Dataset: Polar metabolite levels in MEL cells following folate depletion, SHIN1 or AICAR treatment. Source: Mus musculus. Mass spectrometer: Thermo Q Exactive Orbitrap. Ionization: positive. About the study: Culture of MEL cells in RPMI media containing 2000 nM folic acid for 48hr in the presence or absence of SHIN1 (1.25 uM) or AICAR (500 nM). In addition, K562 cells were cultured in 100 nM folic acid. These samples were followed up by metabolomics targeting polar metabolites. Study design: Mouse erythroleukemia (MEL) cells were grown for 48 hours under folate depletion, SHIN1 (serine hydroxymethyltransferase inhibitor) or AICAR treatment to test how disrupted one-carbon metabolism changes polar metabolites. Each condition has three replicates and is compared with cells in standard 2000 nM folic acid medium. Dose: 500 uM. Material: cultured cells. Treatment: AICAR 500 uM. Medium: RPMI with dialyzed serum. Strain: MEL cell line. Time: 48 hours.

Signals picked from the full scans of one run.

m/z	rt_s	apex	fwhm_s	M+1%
311.084	716	6.5e5	9	24
636.145	716	6.5e5	16	-
590.090	716	6.0e5	14	-
275.567	716	5.7e5	11	-
146.165	716	5.1e5	25	-
641.153	716	3.4e5	16	-
231.044	716	3.1e5	14	-
651.113	716	2.9e5	16	34
259.092	716	2.8e5	13	7
538.128	716	2.4e5	11	29
484.117	717	1.6e6	13	21
298.570	717	3.0e5	13	26
307.069	718	7.3e5	15	-
84.044	718	3.9e5	16	-
307.060	718	3.6e5	13	-
536.950	720	2.8e5	14	19
307.098	720	2.7e5	14	-
506.944	721	5.0e5	13	27
245.077	723	7.3e5	16	11
556.138	723	3.5e5	14	-
278.573	724	4.6e5	13	17
263.087	725	2.2e6	12	11
188.116	725	1.7e6	14	18
249.072	725	8.7e5	14	-
375.224	725	8.5e5	14	21
388.110	725	5.4e5	9	27
380.076	725	4.3e5	10	18
444.032	727	1.0e6	25	13
201.040	727	4.1e5	14	-
506.959	727	3.4e5	13	-
320.054	729	5.3e5	9	8
243.027	729	4.4e5	16	-
436.102	729	4.3e5	12	20
318.082	729	2.9e5	19	6
276.196	732	9.1e5	221	-
194.085	732	5.9e5	217	-
210.061	734	1.8e6	14	8
341.003	734	1.5e6	16	7
362.986	734	4.0e5	14	8
193.035	734	3.0e5	14	-
175.024	734	2.5e5	19	-
139.003	734	2.5e5	14	-
297.057	734	2.4e5	12	12
322.993	735	1.6e6	15	7
230.990	736	7.2e5	14	-
236.998	736	2.8e5	19	-
364.203	741	3.2e5	15	42
505.975	741	2.4e5	14	-
369.250	743	1.2e6	20	20
185.129	743	3.6e5	26	21
505.961	743	2.7e5	16	-
116.071	746	2.2e6	19	5
133.097	746	1.3e6	19	5
115.087	746	6.0e5	19	-
606.086	746	5.5e5	14	20
356.076	747	1.5e6	11	11
202.647	748	9.6e5	19	20
189.135	748	3.1e5	16	-
112.051	748	2.7e5	87	-
378.058	748	2.5e5	11	14
464.082	749	7.1e5	12	18
156.077	750	8.8e5	49	7
179.129	750	5.9e5	26	21
404.287	750	2.5e5	18	17
357.250	751	1.9e6	24	19
144.102	755	1.7e6	14	8
392.083	757	1.3e6	15	15
414.065	757	4.1e5	14	17
229.118	760	2.4e5	35	-
261.121	762	2.5e5	44	-
146.165	764	1.3e6	26	8
243.158	769	6.6e5	21	28
255.098	769	4.4e5	44	-
344.031	774	3.6e5	12	12
177.033	776	1.4e6	15	-
231.044	776	6.0e5	15	-
288.065	776	5.7e5	13	10
517.164	776	3.9e5	11	16
563.978	782	6.0e5	16	23
525.002	784	9.3e5	14	28
545.982	784	6.6e5	15	-
177.087	785	7.9e5	26	-
152.057	785	3.1e5	24	-
289.139	787	4.7e5	25	11
489.090	787	2.9e5	11	20
375.115	788	8.6e5	3	15
456.085	795	1.4e6	10	-
334.077	795	5.9e5	12	-
499.046	797	3.5e5	12	12
457.086	797	2.9e5	12	13
477.063	798	1.3e6	12	15
250.051	798	2.6e5	25	-
234.077	800	1.4e6	89	-
659.518	801	2.5e5	27	-
660.057	803	5.0e5	28	-
660.134	803	2.7e5	27	-
659.980	804	6.0e5	13	-
216.632	804	5.1e5	19	21
154.124	806	7.7e5	16	-
366.215	806	3.4e5	13	4
358.201	806	2.9e5	15	15
571.983	806	2.6e5	9	-
779.519	807	7.0e5	40	-
779.428	807	6.6e5	37	-
715.061	807	4.7e5	27	37
90.095	807	2.9e5	15	-
136.100	807	2.8e5	18	-
84.081	807	2.7e5	21	-
714.644	809	1.9e6	43	-
714.727	809	1.6e6	44	-
779.610	809	8.3e5	21	-
779.793	809	5.2e5	30	-
612.623	809	4.2e5	24	-
779.975	809	2.4e5	15	-
714.476	815	9.7e5	40	-
659.826	815	9.5e5	38	-
659.903	815	6.7e5	38	-
714.392	815	4.9e5	22	-
483.103	815	3.9e5	12	17
612.982	815	2.6e5	19	-
857.270	815	2.4e5	31	-
612.767	816	4.1e5	27	-
612.910	819	4.3e5	9	-
571.916	819	2.6e5	10	-
144.982	821	4.7e5	98	-
779.975	821	2.7e5	6	-
659.748	822	8.7e5	37	-
779.337	822	4.5e5	34	-
715.144	822	3.9e5	13	-
857.370	822	3.6e5	22	-
175.108	822	3.5e5	22	-
857.471	822	3.3e5	10	-
857.571	824	3.0e5	34	-
714.810	826	1.6e6	43	-
714.560	826	1.5e6	44	81
714.978	826	9.3e5	40	-
779.701	826	7.0e5	16	-
659.671	826	6.9e5	37	-
612.695	826	4.9e5	22	-
779.883	826	4.8e5	10	-
270.148	826	3.0e5	37	-
245.113	828	2.9e5	26	-
175.127	829	9.7e5	18	-
218.186	829	7.0e5	47	-
70.065	829	4.5e5	12	-
157.109	829	2.4e5	26	-
197.101	831	1.6e6	22	7
175.111	831	1.4e6	21	-
116.071	831	8.4e5	31	-
177.123	831	7.2e5	26	-
219.083	831	6.5e5	21	-
175.057	831	3.6e5	19	-
660.134	831	3.2e5	7	-
203.223	831	2.6e5	21	-
715.228	831	2.4e5	4	-
371.213	834	4.5e5	12	8
158.093	835	1.3e6	26	-
386.207	835	1.3e6	18	16
349.231	835	6.9e5	10	14
659.595	835	3.1e5	6	-
207.109	835	2.7e5	22	-
138.106	837	1.0e6	12	-
112.087	837	7.7e5	26	-
136.103	837	6.1e5	19	-
70.065	837	6.1e5	7	-
145.109	837	4.6e5	19	-
184.130	837	4.5e5	29	-
174.088	837	3.5e5	32	-
129.114	837	2.9e5	16	-
184.124	838	1.8e6	26	-
659.516	838	3.5e5	9	-
219.109	838	2.6e5	19	-
481.088	840	4.9e5	12	-
175.127	841	1.0e6	12	-
779.336	841	4.0e5	6	-
612.838	841	2.7e5	4	-
146.093	841	2.6e5	32	-
511.098	843	3.2e5	15	19
185.119	843	2.4e5	22	-
659.902	844	5.5e5	6	-
857.269	844	2.5e5	6	-
188.176	849	4.6e5	64	-
175.128	850	5.5e5	19	-
144.126	860	4.8e5	10	-
252.163	872	1.2e6	5	26
144.126	872	9.8e5	6	-
156.077	878	5.1e5	160	-
159.169	880	7.4e5	67	-
116.046	925	2.7e5	51	-
128.107	926	6.6e5	342	-
166.071	928	5.4e5	122	-
147.077	931	4.6e5	148	8
172.133	934	2.5e5	206	-
119.082	935	4.6e5	45	-
89.107	939	8.2e5	198	-
104.071	941	1.2e6	151	-
72.081	954	6.9e5	195	-
261.121	960	2.8e5	161	-
163.072	995	8.6e5	163	-
128.954	1018	1.3e6	75	-
